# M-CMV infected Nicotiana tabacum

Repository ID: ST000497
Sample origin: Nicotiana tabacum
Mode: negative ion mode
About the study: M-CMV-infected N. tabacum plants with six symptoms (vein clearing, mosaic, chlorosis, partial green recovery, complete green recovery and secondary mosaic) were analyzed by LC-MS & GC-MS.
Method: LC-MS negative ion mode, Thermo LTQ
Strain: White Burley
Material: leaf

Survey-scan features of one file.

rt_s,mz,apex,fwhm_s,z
183,224.1,2.0e3,3,-
183,645.2,1.6e3,2,-
183,871.5,1.4e3,2,1
183,374.4,1.4e3,3,-
183,492.4,9.9e2,3,-
183,311.1,8.9e2,4,-
183,370.3,8.4e2,3,-
183,250.9,3.5e3,6,-
183,766.6,1.0e3,4,1
183,598.7,7.7e2,4,-
184,250.6,4.1e3,7,-
184,357.2,3.8e3,2,1
184,680.9,2.2e3,3,-
184,252.9,2.2e3,3,-
184,657.3,7.9e2,3,-
184,643.2,1.5e3,3,-
184,404.4,1.1e3,5,-
184,314.3,8.8e2,4,-
184,236.1,8.5e2,7,-
185,368.7,4.6e3,2,1
185,221.0,1.9e3,3,-
185,248.3,8.3e2,3,-
185,714.3,7.9e2,5,-
185,821.6,7.4e2,4,-
185,390.5,7.4e2,3,-
185,551.4,5.5e3,2,1
185,429.2,2.4e3,2,-
185,670.4,2.3e3,3,1
185,615.2,2.3e3,2,-
185,647.3,1.9e3,3,1
185,111.1,1.7e3,4,-
185,315.2,1.3e3,4,-
185,407.2,1.2e3,2,-
185,667.3,1.1e3,3,1
185,756.2,8.5e2,5,-
186,421.2,4.3e3,2,-
186,448.1,3.5e3,2,-
186,423.2,1.9e3,2,-
186,263.2,1.8e3,2,-
186,206.3,1.2e3,13,-
186,293.1,1.2e3,4,-
186,808.2,8.4e2,4,-
186,505.7,8.1e2,6,-
186,720.3,7.6e2,8,1
186,724.3,4.6e3,2,1
186,403.3,3.2e3,4,-
186,350.8,2.7e3,2,-
186,249.1,2.1e3,3,-
186,351.3,1.9e3,3,-
186,740.4,1.4e3,2,1
186,437.4,1.2e3,2,-
186,747.5,1.2e3,2,1
186,746.3,1.1e3,3,-
186,762.1,1.1e3,7,-
186,415.3,9.7e2,6,-
186,867.5,7.4e2,3,-
187,730.3,2.5e3,2,1
187,548.4,1.6e3,3,1
187,411.3,9.8e2,2,-
187,412.3,7.4e2,4,-
187,645.2,1.7e3,1,1
187,505.0,7.9e2,5,-
187,266.5,7.5e2,2,-
188,481.1,4.2e3,4,1
188,405.3,1.3e3,2,-
188,160.2,1.3e3,3,-
188,683.3,1.0e3,2,-
188,278.8,9.4e2,4,-
188,639.3,8.5e2,4,1
188,220.5,8.0e2,4,-
188,766.9,1.1e3,3,-
188,410.2,8.8e2,3,-
188,555.2,8.7e2,5,-
188,448.5,4.0e3,2,-
188,449.2,3.0e3,2,-
188,471.0,2.7e3,2,-
188,450.1,2.7e3,2,-
188,566.8,2.2e3,2,-
188,423.3,1.9e3,2,-
188,409.2,1.9e3,1,-
188,317.3,1.7e3,4,-
188,853.4,1.6e3,2,1
188,453.0,1.5e3,3,1
188,447.5,1.2e3,2,-
188,493.4,1.1e3,2,-
188,261.2,1.0e3,5,-
188,426.3,8.7e2,5,-
188,564.2,7.4e2,3,-
188,496.6,7.3e2,2,-
189,225.2,3.9e3,2,-
189,479.3,2.2e3,3,-
189,214.2,2.2e3,4,-
189,643.2,2.0e3,2,1
189,869.4,1.2e3,2,1
189,517.2,8.6e2,7,-
189,365.2,1.3e3,2,-
189,300.3,8.7e2,2,-
189,713.6,7.5e2,2,-
190,361.3,2.6e3,2,1
190,480.3,2.4e3,1,-
190,316.0,9.3e2,4,-
190,475.2,8.3e2,6,-
190,328.0,5.5e3,3,-
190,280.0,3.7e3,2,-
190,327.1,2.2e3,4,-
190,766.1,1.9e3,2,-
190,515.1,1.6e3,3,-
190,359.3,1.4e3,8,-
190,781.9,1.3e3,2,-
190,776.2,1.2e3,7,-
190,425.2,1.1e3,6,-
190,555.9,1.0e3,3,-
190,288.9,9.7e2,5,-
190,404.7,9.6e2,4,-
190,630.1,8.7e2,3,-
190,349.2,7.8e2,3,-
191,325.9,5.6e3,3,-
191,303.6,4.4e3,2,-
191,768.0,3.2e3,3,1
191,507.2,3.1e3,2,1
191,511.2,3.0e3,2,1
191,304.9,2.8e3,1,-
191,752.1,2.0e3,2,1
191,289.8,2.0e3,2,-
191,754.2,1.8e3,2,1
191,327.3,1.8e3,4,-
191,278.1,1.7e3,4,-
191,998.8,1.6e3,2,1
191,287.8,1.5e3,2,-
191,314.1,1.5e3,3,-
191,997.1,1.5e3,3,-
191,771.1,1.4e3,3,-
191,335.2,1.3e3,3,-
191,422.1,1.3e3,2,-
191,521.2,1.2e3,2,-
191,756.2,9.8e2,3,1
191,428.4,9.7e2,9,-
191,760.4,9.4e2,6,-
191,541.0,8.8e2,2,-
191,474.4,7.3e2,10,-
191,777.3,5.1e3,3,-
191,673.5,1.4e3,3,-
191,656.1,1.1e3,2,-
191,526.2,1.1e3,5,-
191,543.2,1.0e3,3,-
191,527.0,9.8e2,6,-
191,306.8,9.2e2,3,-
191,709.3,8.4e2,2,-
191,356.4,8.2e2,2,-
192,86.2,1.3e3,9,-
192,672.3,1.1e3,2,-
192,671.3,9.8e2,3,-
192,504.4,8.7e2,4,-
192,456.9,5.0e3,2,1
192,226.0,3.0e3,2,-
192,228.2,1.9e3,7,-
192,725.4,1.4e3,3,-
192,723.4,1.1e3,4,1
192,466.2,8.9e2,5,-
193,236.8,2.7e3,50,-
193,686.5,1.3e3,2,-
193,597.3,1.1e3,3,-
193,522.8,8.2e2,5,-
193,372.4,7.9e2,5,-
194,250.8,2.6e3,15,-
194,399.0,1.6e3,2,-
194,321.3,1.1e3,2,-
194,258.6,1.0e3,16,-
194,313.2,8.4e2,11,-
194,501.0,4.1e3,2,-
194,467.3,2.3e3,2,-
194,444.3,8.9e2,3,-
194,801.1,8.5e2,3,1
195,596.7,4.2e3,4,-
195,573.2,3.9e3,3,1
195,557.2,3.1e3,3,1
195,465.2,2.5e3,2,-
195,693.3,1.7e3,2,1
195,594.6,1.4e3,5,-
195,983.3,1.3e3,6,1
195,496.8,9.5e2,4,-
195,579.1,9.1e2,6,-
195,680.3,8.7e2,2,-
195,618.5,8.0e2,5,-
195,311.2,7.8e2,4,-
195,657.3,2.8e3,2,1
195,348.8,1.4e3,4,-
195,612.4,8.5e2,10,-
195,641.3,7.4e2,12,-
195,722.6,7.4e2,4,-
196,585.1,2.7e3,3,1
196,732.2,2.7e3,1,-
196,451.3,1.5e3,3,-
196,595.6,1.4e3,3,-
196,578.5,1.3e3,6,-
196,373.4,1.2e3,3,-
196,871.4,1.1e3,5,-
196,819.3,1.1e3,3,1
196,815.2,8.1e2,5,-
196,833.4,7.6e2,2,-
196,491.4,7.3e2,2,-
197,670.2,3.8e3,2,1
197,423.2,3.6e3,2,1
197,236.3,1.6e3,6,-
197,482.4,1.1e3,5,-
197,430.8,1.1e3,3,-
197,855.5,9.1e2,5,1
197,821.4,7.4e2,4,-
198,730.4,3.5e3,2,1
198,702.6,9.3e2,4,-
198,545.6,7.8e2,4,-
198,462.5,7.6e2,4,-
198,907.2,1.8e3,2,1
198,513.2,1.2e3,10,-
198,174.1,9.8e2,6,-
198,383.3,8.9e2,4,-
198,643.3,7.8e2,5,-
199,625.3,5.0e3,3,1
199,518.9,3.9e3,2,-
199,502.0,3.2e3,2,1
199,353.1,2.4e3,2,1
199,563.9,1.2e3,3,1
199,527.3,9.8e2,2,1
199,339.1,8.8e2,4,-
199,576.4,8.3e2,3,-
199,381.2,2.7e3,3,-
199,279.1,1.8e3,2,-
199,86.3,1.5e3,3,-
199,652.3,1.2e3,2,-
199,425.3,1.2e3,4,-
199,501.2,7.9e2,11,-
200,805.4,4.5e3,2,1
200,417.3,3.2e3,2,-
200,204.2,9.9e2,11,-
200,493.2,9.3e2,3,-
200,429.2,2.6e3,2,1
200,681.1,2.5e3,3,-
200,333.1,1.3e3,2,-
200,470.2,1.2e3,4,1
200,203.1,1.0e3,4,-
200,559.3,1.0e3,1,-
200,330.3,9.6e2,3,-
200,428.3,8.9e2,12,-
201,647.2,2.5e3,2,1
201,717.3,1.4e3,4,1
201,323.1,9.1e2,3,-
201,400.9,8.5e2,6,-
201,803.2,2.4e3,4,-
201,587.1,8.3e2,2,-
202,415.3,4.5e3,2,1
202,465.2,2.7e3,4,1
202,481.2,2.1e3,4,-
202,220.4,9.6e2,2,-
202,580.4,8.4e2,3,-
202,698.2,2.0e3,3,1
202,441.4,1.2e3,3,-
202,605.0,1.2e3,1,-
202,581.4,8.4e2,10,-
202,322.3,8.0e2,3,-
202,442.3,7.7e2,8,-
203,520.9,5.5e3,1,1
203,577.5,2.3e3,2,-
203,215.0,2.2e3,3,-
203,249.1,2.1e3,3,-
203,485.1,1.4e3,3,-
203,677.0,1.2e3,3,-
203,385.2,4.1e3,2,1
203,208.1,2.3e3,2,-
203,341.2,1.7e3,2,-
203,266.9,1.2e3,7,-
203,479.4,1.2e3,2,-
203,851.4,1.0e3,4,1
203,212.1,9.9e2,19,-
203,507.1,8.4e2,6,-
203,702.2,7.9e2,2,-
203,500.4,7.9e2,7,-
203,542.5,7.4e2,4,-
203,400.3,7.3e2,10,-
203,314.2,1.1e3,5,-
203,285.1,1.0e3,2,-
203,280.5,1.0e3,9,-
203,295.2,1.0e3,7,-
203,342.3,9.1e2,5,-
203,300.4,8.4e2,4,-
203,860.3,8.2e2,5,1
203,652.3,7.8e2,2,-
203,456.3,7.5e2,5,-
204,431.2,3.8e3,3,1
204,170.1,1.7e3,33,-
204,439.4,1.5e3,4,-
204,272.9,1.2e3,8,-
204,447.3,8.8e2,4,-
204,357.4,8.1e2,8,-
204,606.4,7.3e2,7,-
204,685.3,4.0e3,2,1
204,222.9,3.9e3,10,1
204,111.1,2.7e3,17,-
204,371.2,1.4e3,2,-
204,392.4,7.6e2,5,-
204,440.4,7.5e2,7,-
204,594.5,7.3e2,5,-
205,334.6,7.8e2,12,-
205,517.2,1.1e3,4,-
205,668.4,7.8e2,9,-
205,607.2,7.7e2,2,-
206,819.2,4.9e3,2,1
206,499.1,7.9e2,19,-
206,389.1,7.8e2,4,-
206,651.3,7.4e2,4,-
206,282.3,1.5e3,3,-
206,767.1,1.1e3,3,-
206,509.6,7.8e2,2,-
207,488.5,2.1e3,4,-
207,569.3,1.8e3,2,-
207,344.3,1.3e3,4,-
207,263.2,1.0e3,2,-
207,673.7,9.2e2,4,-
207,272.5,8.3e2,2,-
207,243.1,4.9e3,2,-
207,245.0,4.2e3,2,-
207,236.3,2.2e3,5,-
207,618.9,1.9e3,3,-
207,533.5,1.0e3,7,-
207,709.5,8.5e2,6,1
208,444.3,8.1e2,15,-
208,672.2,7.4e2,6,-
208,835.6,7.3e2,4,-
208,518.3,4.2e3,4,-
208,491.0,4.1e3,3,1
208,476.8,4.0e3,2,-
208,343.3,4.0e3,4,-
208,539.1,3.7e3,1,-
208,385.1,2.2e3,2,-
208,521.1,2.0e3,3,-
208,554.5,1.8e3,2,1
208,954.4,1.8e3,2,-
208,331.1,1.5e3,3,-
208,949.0,1.3e3,1,-
208,641.3,8.6e2,6,-
209,477.2,2.7e3,3,1
209,399.4,2.5e3,2,-
209,538.5,1.8e3,2,-
209,955.2,1.8e3,3,1
209,402.3,1.3e3,2,-
209,404.3,1.1e3,3,-
209,317.5,1.0e3,13,-
209,776.4,1.0e3,2,1
209,487.5,9.2e2,4,-
209,575.1,8.6e2,3,-
209,426.8,8.3e2,4,-
209,425.9,7.5e2,5,-
209,419.4,5.8e3,2,1
209,463.2,4.4e3,3,1
209,417.3,3.0e3,3,-
209,252.0,1.5e3,2,-
209,447.3,1.2e3,2,-
210,500.9,1.8e3,3,-
210,353.1,1.4e3,2,1
210,425.0,1.1e3,2,-
210,515.4,8.8e2,4,-
210,389.0,8.0e2,11,-
210,749.4,7.7e2,2,-
210,142.1,5.5e3,2,-
210,516.8,2.7e3,3,-
210,578.6,2.3e3,4,-
210,355.1,2.1e3,3,-
210,525.3,2.0e3,2,-
210,577.6,1.8e3,3,-
210,560.7,1.8e3,2,-
210,387.2,1.5e3,5,-
210,305.3,1.0e3,2,-
210,381.3,9.3e2,3,-
210,403.1,8.5e2,9,-
210,608.2,7.9e2,10,-
210,247.1,7.3e2,14,-
211,517.4,4.8e3,3,-
211,600.4,1.5e3,4,-
211,458.5,1.2e3,5,-
211,364.5,7.7e2,2,-
211,852.4,7.5e2,5,-
211,549.3,4.3e3,3,1
211,307.2,2.5e3,3,1
211,473.1,9.9e2,3,-
211,474.1,7.7e2,2,-
212,684.4,3.0e3,2,1
212,311.2,1.1e3,5,-
212,965.2,9.5e2,2,-
212,342.6,9.3e2,3,-
212,587.1,8.6e2,8,-
212,666.4,7.9e2,3,-
212,505.4,2.1e3,2,1
212,591.2,1.1e3,3,1
212,556.6,7.8e2,3,-
213,442.4,2.2e3,3,1
213,457.1,2.1e3,2,-
213,607.3,7.5e2,3,-
213,154.1,2.6e3,2,-
213,383.1,1.5e3,2,-
213,486.4,1.5e3,3,-
213,321.2,1.2e3,2,-
